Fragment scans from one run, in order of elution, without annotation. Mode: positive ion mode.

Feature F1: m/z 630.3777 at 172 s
83.086 (int. 2); 100.112 (int. 14); 119.085 (int. 10); 133.064 (int. 3); 157.098 (int. 1); 227.123 (int. 1); 237.165 (int. 2); 263.130 (int. 4); 307.115 (int. 3); 367.334 (int. 3); 397.200 (int. 7); 411.183 (int. 1); 467.374 (int. 1); 531.274 (int. 49); 571.309 (int. 3); 599.869 (int. 1); 613.370 (int. 2); 630.378 (int. 100)

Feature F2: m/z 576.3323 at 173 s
104.108 (int. 3); 119.084 (int. 23); 133.066 (int. 4); 184.069 (int. 7); 235.149 (int. 3); 263.129 (int. 9); 367.334 (int. 7); 385.342 (int. 7); 397.197 (int. 11); 411.174 (int. 3); 434.153 (int. 2); 517.265 (int. 9); 520.305 (int. 5); 531.273 (int. 87); 558.406 (int. 4); 559.387 (int. 2); 574.578 (int. 3); 576.336 (int. 100)

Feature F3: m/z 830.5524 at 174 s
184.073 (int. 10); 531.293 (int. 1); 620.390 (int. 2); 712.447 (int. 2); 770.462 (int. 1); 776.514 (int. 1); 794.532 (int. 7); 809.946 (int. 1); 812.539 (int. 24); 830.551 (int. 100)

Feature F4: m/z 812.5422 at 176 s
184.073 (int. 11); 539.247 (int. 1); 554.254 (int. 1); 686.443 (int. 1); 686.460 (int. 1); 717.486 (int. 1); 735.393 (int. 1); 753.429 (int. 2); 776.524 (int. 13); 794.530 (int. 19); 795.489 (int. 1); 812.533 (int. 100)

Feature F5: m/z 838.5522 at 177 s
184.073 (int. 14); 670.407 (int. 1); 779.444 (int. 1); 779.504 (int. 2); 802.536 (int. 29); 820.490 (int. 1); 820.548 (int. 44); 835.904 (int. 1); 838.554 (int. 100)

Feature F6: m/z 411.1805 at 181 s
59.066 (int. 11); 133.066 (int. 82); 135.114 (int. 14); 149.021 (int. 100); 150.023 (int. 42); 184.073 (int. 57); 184.938 (int. 13); 199.146 (int. 14); 261.155 (int. 15); 262.155 (int. 19); 280.161 (int. 12); 337.260 (int. 26); 351.320 (int. 27); 393.776 (int. 19); 394.229 (int. 34); 394.243 (int. 72); 394.292 (int. 33); 411.176 (int. 98)

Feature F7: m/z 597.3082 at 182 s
59.062 (int. 8); 269.135 (int. 7); 403.209 (int. 11); 455.138 (int. 16); 473.151 (int. 2); 537.280 (int. 52); 539.387 (int. 1); 555.272 (int. 1); 555.292 (int. 6); 579.486 (int. 1); 580.373 (int. 1); 597.307 (int. 100)

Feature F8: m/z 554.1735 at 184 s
184.073 (int. 7); 186.081 (int. 4); 207.033 (int. 5); 223.063 (int. 20); 225.042 (int. 5); 266.998 (int. 17); 281.050 (int. 23); 285.012 (int. 7); 297.082 (int. 8); 299.064 (int. 10); 355.070 (int. 66); 371.102 (int. 100); 420.189 (int. 14); 445.130 (int. 6); 519.135 (int. 6); 537.144 (int. 5); 552.481 (int. 4); 554.179 (int. 14)

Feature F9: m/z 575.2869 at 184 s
57.072 (int. 3); 119.085 (int. 3); 215.141 (int. 6); 279.113 (int. 11); 321.020 (int. 8); 335.179 (int. 13); 377.094 (int. 21); 433.155 (int. 100); 516.311 (int. 3); 558.243 (int. 3); 575.293 (int. 10)

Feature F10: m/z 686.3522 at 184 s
313.120 (int. 3); 369.183 (int. 5); 557.203 (int. 7); 613.269 (int. 30); 669.332 (int. 100); 686.360 (int. 13)

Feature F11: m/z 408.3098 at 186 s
81.020 (int. 6); 149.023 (int. 100); 150.088 (int. 10); 167.035 (int. 22); 178.118 (int. 6); 178.124 (int. 8); 206.156 (int. 7); 220.167 (int. 6); 221.174 (int. 50); 250.177 (int. 76); 261.146 (int. 6); 266.173 (int. 28); 279.157 (int. 24); 362.299 (int. 19); 391.283 (int. 68); 391.339 (int. 24); 406.296 (int. 18); 408.308 (int. 77)

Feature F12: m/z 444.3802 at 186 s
59.062 (int. 42); 86.098 (int. 3); 184.073 (int. 3); 185.136 (int. 4); 323.223 (int. 11); 324.226 (int. 24); 342.241 (int. 25); 363.309 (int. 11); 384.244 (int. 1); 384.266 (int. 1); 399.318 (int. 6); 409.289 (int. 1); 409.368 (int. 7); 427.319 (int. 7); 444.378 (int. 100)

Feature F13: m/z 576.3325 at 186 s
91.056 (int. 2); 119.085 (int. 30); 133.065 (int. 12); 135.079 (int. 3); 184.070 (int. 4); 243.090 (int. 4); 263.120 (int. 2); 263.129 (int. 17); 307.109 (int. 3); 397.200 (int. 11); 411.177 (int. 2); 411.197 (int. 9); 433.762 (int. 6); 434.160 (int. 4); 478.322 (int. 3); 531.271 (int. 100); 541.372 (int. 3); 576.333 (int. 45)

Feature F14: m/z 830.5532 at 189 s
184.073 (int. 10); 794.535 (int. 4); 812.542 (int. 15); 827.893 (int. 1); 830.553 (int. 100)

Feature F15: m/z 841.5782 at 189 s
184.073 (int. 15); 185.076 (int. 2); 497.264 (int. 2); 715.470 (int. 1); 715.496 (int. 1); 721.447 (int. 1); 781.561 (int. 1); 805.554 (int. 45); 823.568 (int. 53); 841.567 (int. 100)

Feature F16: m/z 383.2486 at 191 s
323.226 (int. 100); 341.237 (int. 38); 359.249 (int. 2); 365.318 (int. 2); 383.253 (int. 28)

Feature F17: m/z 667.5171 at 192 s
309.209 (int. 15); 323.146 (int. 1); 323.226 (int. 23); 327.219 (int. 6); 341.236 (int. 13); 359.247 (int. 1); 383.247 (int. 4); 401.251 (int. 1); 607.495 (int. 24); 625.512 (int. 5); 665.361 (int. 2); 667.518 (int. 100)

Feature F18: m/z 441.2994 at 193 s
109.101 (int. 16); 119.088 (int. 25); 137.097 (int. 95); 149.130 (int. 19); 163.074 (int. 22); 177.128 (int. 75); 193.159 (int. 27); 219.135 (int. 27); 323.224 (int. 100); 323.247 (int. 18); 341.238 (int. 49); 359.252 (int. 20); 367.229 (int. 26); 383.247 (int. 15); 385.242 (int. 24); 395.303 (int. 30); 423.283 (int. 24); 423.312 (int. 19)

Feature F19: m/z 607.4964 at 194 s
86.103 (int. 3); 221.049 (int. 2); 323.227 (int. 91); 341.237 (int. 31); 359.248 (int. 4); 391.179 (int. 2); 434.756 (int. 6); 434.780 (int. 2); 435.257 (int. 10); 435.761 (int. 2); 464.761 (int. 5); 465.269 (int. 6); 478.331 (int. 12); 479.325 (int. 7); 589.433 (int. 3); 607.496 (int. 100)

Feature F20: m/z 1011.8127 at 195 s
309.212 (int. 3); 383.251 (int. 2); 635.493 (int. 3); 653.506 (int. 3); 667.518 (int. 97); 685.530 (int. 4); 727.545 (int. 10); 951.792 (int. 4); 1011.812 (int. 100)

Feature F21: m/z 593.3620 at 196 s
251.040 (int. 6); 307.109 (int. 10); 363.159 (int. 4); 363.172 (int. 32); 419.233 (int. 35); 475.281 (int. 2); 475.302 (int. 6); 575.413 (int. 5); 576.360 (int. 13); 593.358 (int. 100)

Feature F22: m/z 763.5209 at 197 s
184.078 (int. 3); 309.207 (int. 7); 327.218 (int. 6); 383.247 (int. 8); 401.256 (int. 6); 419.215 (int. 2); 419.241 (int. 4); 591.355 (int. 4); 635.488 (int. 4); 653.498 (int. 13); 653.530 (int. 3); 667.495 (int. 4); 667.515 (int. 5); 703.398 (int. 5); 727.533 (int. 15); 745.526 (int. 6); 746.458 (int. 2); 763.516 (int. 100)

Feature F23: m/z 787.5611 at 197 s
184.072 (int. 11); 309.210 (int. 22); 323.228 (int. 3); 327.219 (int. 6); 383.248 (int. 14); 401.255 (int. 7); 443.268 (int. 100); 461.275 (int. 6); 607.503 (int. 5); 635.484 (int. 8); 653.504 (int. 10); 667.515 (int. 54); 668.520 (int. 4); 668.548 (int. 3); 727.446 (int. 3); 727.539 (int. 56); 729.487 (int. 3); 769.509 (int. 8)

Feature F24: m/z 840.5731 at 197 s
184.073 (int. 19); 714.474 (int. 3); 804.550 (int. 54); 822.560 (int. 67); 840.569 (int. 100)

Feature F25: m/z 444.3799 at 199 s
59.063 (int. 46); 124.998 (int. 2); 184.073 (int. 4); 309.204 (int. 4); 309.216 (int. 3); 310.213 (int. 23); 323.222 (int. 17); 323.237 (int. 5); 324.229 (int. 52); 328.214 (int. 6); 328.230 (int. 9); 341.241 (int. 11); 342.224 (int. 3); 342.239 (int. 21); 360.246 (int. 3); 384.257 (int. 16); 402.265 (int. 11); 444.379 (int. 100)

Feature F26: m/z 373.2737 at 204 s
81.035 (int. 32); 81.071 (int. 19); 93.071 (int. 6); 133.101 (int. 10); 151.112 (int. 100); 184.072 (int. 8); 219.173 (int. 6); 261.151 (int. 31); 263.239 (int. 13); 269.010 (int. 10); 271.945 (int. 28); 313.168 (int. 15); 317.209 (int. 86); 320.221 (int. 15); 356.093 (int. 12); 356.115 (int. 98); 356.227 (int. 8); 356.319 (int. 35)

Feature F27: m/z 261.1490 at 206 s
56.968 (int. 7); 71.957 (int. 6); 98.975 (int. 100); 99.978 (int. 13); 101.005 (int. 5); 101.013 (int. 5); 109.103 (int. 7); 116.988 (int. 13); 140.002 (int. 19); 141.006 (int. 11); 141.045 (int. 11); 159.000 (int. 39); 159.031 (int. 3); 159.998 (int. 30); 160.037 (int. 21); 200.057 (int. 15)

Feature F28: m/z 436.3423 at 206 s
57.074 (int. 8); 71.088 (int. 6); 88.113 (int. 96); 102.130 (int. 7); 113.130 (int. 7); 149.024 (int. 100); 165.085 (int. 9); 167.035 (int. 39); 184.072 (int. 70); 279.159 (int. 45); 391.291 (int. 68); 401.214 (int. 32); 401.343 (int. 63); 418.369 (int. 14); 436.339 (int. 86)

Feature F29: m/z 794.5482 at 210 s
184.073 (int. 16); 185.072 (int. 1); 490.455 (int. 2); 611.476 (int. 3); 611.504 (int. 2); 639.331 (int. 5); 734.464 (int. 1); 741.496 (int. 5); 776.516 (int. 19); 776.578 (int. 3); 776.625 (int. 3); 777.427 (int. 11); 777.441 (int. 4); 777.493 (int. 2); 794.542 (int. 100)

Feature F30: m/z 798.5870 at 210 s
113.133 (int. 2); 149.022 (int. 18); 167.034 (int. 7); 184.073 (int. 6); 261.151 (int. 4); 279.159 (int. 7); 391.285 (int. 100); 408.312 (int. 4); 745.490 (int. 2); 762.546 (int. 6); 780.549 (int. 12)

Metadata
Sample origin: Rattus norvegicus
Sample: time: 52 weeks of diet; material: plasma; feeding state: Fed; method: reversed phase LC-QTOF; genotype: high capacity runner; treatment: ad libitum feeding
Study: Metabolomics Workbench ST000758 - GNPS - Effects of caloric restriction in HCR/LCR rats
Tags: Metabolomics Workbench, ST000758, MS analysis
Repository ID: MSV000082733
